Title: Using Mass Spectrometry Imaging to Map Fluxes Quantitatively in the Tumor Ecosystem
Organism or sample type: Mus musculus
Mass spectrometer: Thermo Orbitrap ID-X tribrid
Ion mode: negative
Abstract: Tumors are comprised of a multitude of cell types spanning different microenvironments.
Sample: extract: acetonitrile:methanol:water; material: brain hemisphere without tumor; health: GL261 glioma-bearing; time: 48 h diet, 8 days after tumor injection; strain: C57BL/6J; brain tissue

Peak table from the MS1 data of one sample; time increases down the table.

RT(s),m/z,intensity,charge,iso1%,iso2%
411,112.052,1.9e4,-,-,-
411,274.105,1.7e4,1,8,-
411,166.055,1.2e4,1,5,-
411,96.978,1.0e4,-,-,-
411,211.002,9.3e3,-,-,-
411,75.009,9.1e3,-,-,-
411,92.022,7.5e3,-,-,-
411,175.025,5.7e3,-,-,-
411,100.986,4.8e3,-,-,-
411,105.936,4.1e3,-,-,-
411,440.157,3.9e3,-,-,-
411,90.028,3.6e3,-,-,-
411,251.004,3.5e3,-,-,-
411,225.095,2.9e3,-,-,-
411,96.985,2.7e3,-,-,-
411,233.078,2.6e3,-,-,-
411,270.969,2.4e3,-,-,-
411,232.925,2.4e3,-,-,-
411,125.900,2.3e3,-,-,-
411,111.020,2.2e3,-,-,-
411,116.072,2.1e3,-,-,-
411,117.929,2.1e3,-,-,-
411,345.011,1.9e3,-,-,-
411,114.934,1.7e3,-,-,-
411,100.926,1.6e3,-,-,-
411,267.073,1.4e3,-,-,-
411,160.950,1.4e3,-,-,-
413,487.102,2.0e4,1,15,-
413,154.947,1.1e4,-,-,-
413,168.991,1.0e4,-,-,-
413,253.051,9.3e3,-,-,-
413,428.029,6.6e3,-,-,-
413,328.982,3.3e3,-,-,-
413,307.115,3.1e3,-,-,-
413,80.975,3.0e3,-,-,-
413,247.082,2.9e3,-,-,-
413,130.023,2.4e3,-,-,-
413,235.046,2.2e3,-,-,-
413,154.062,2.1e3,-,-,-
413,90.971,1.8e3,-,-,-
413,113.025,1.5e3,-,-,-
413,250.094,1.5e3,-,-,-
413,116.960,1.5e3,-,-,-
415,145.014,1.3e4,-,-,-
415,172.958,8.6e3,-,-,-
415,99.926,6.7e3,-,-,-
415,87.009,5.3e3,-,-,-
415,258.039,3.5e3,-,-,-
415,429.061,2.4e3,-,-,-
415,91.040,2.0e3,-,-,-
415,133.051,1.7e3,-,-,-
415,169.012,1.6e3,-,-,-
416,133.010,5.3e3,-,-,-
416,558.041,3.6e3,-,-,-
416,116.072,1.8e3,-,-,-
416,133.022,1.3e3,-,-,-
418,267.037,1.9e4,-,-,-
418,134.016,1.2e4,-,-,-
418,580.049,1.1e4,1,18,-
418,154.996,7.4e3,-,-,-
418,193.036,7.0e3,-,-,-
418,278.529,7.0e3,-,-,-
418,75.962,6.8e3,-,-,-
418,232.940,6.3e3,-,-,-
418,174.089,5.6e3,-,-,-
418,131.083,4.4e3,-,-,-
418,628.057,4.0e3,-,-,-
418,122.968,1.6e3,-,-,-
420,101.025,2.0e4,-,-,-
420,112.052,1.7e4,-,-,-
420,154.948,1.1e4,-,-,-
420,172.958,8.5e3,-,-,-
420,104.044,7.1e3,-,-,-
420,239.035,5.7e3,-,-,-
420,100.986,4.7e3,-,-,-
420,306.980,3.8e3,-,-,-
420,259.023,3.7e3,-,-,-
420,234.924,2.7e3,-,-,-
420,117.929,2.6e3,-,-,-
420,133.008,2.2e3,-,-,-
420,194.940,2.2e3,-,-,-
420,90.972,1.8e3,-,-,-
420,174.947,1.6e3,-,-,-
420,133.021,1.6e3,-,-,-
420,166.958,1.4e3,-,-,-
422,96.969,1.6e4,-,-,-
422,275.126,1.2e4,-,-,-
422,112.986,1.1e4,-,-,-
422,83.025,5.6e3,-,-,-
422,67.342,5.1e3,-,-,-
422,347.030,4.4e3,-,-,-
422,334.126,3.8e3,-,-,-
422,67.342,3.4e3,-,-,-
422,161.009,2.3e3,-,-,-
422,272.884,2.3e3,-,-,-
422,257.115,1.3e3,-,-,-
422,260.090,1.3e3,-,-,-
424,302.534,1.3e4,-,-,-
424,156.946,1.0e4,-,-,-
424,314.881,9.9e3,-,-,-
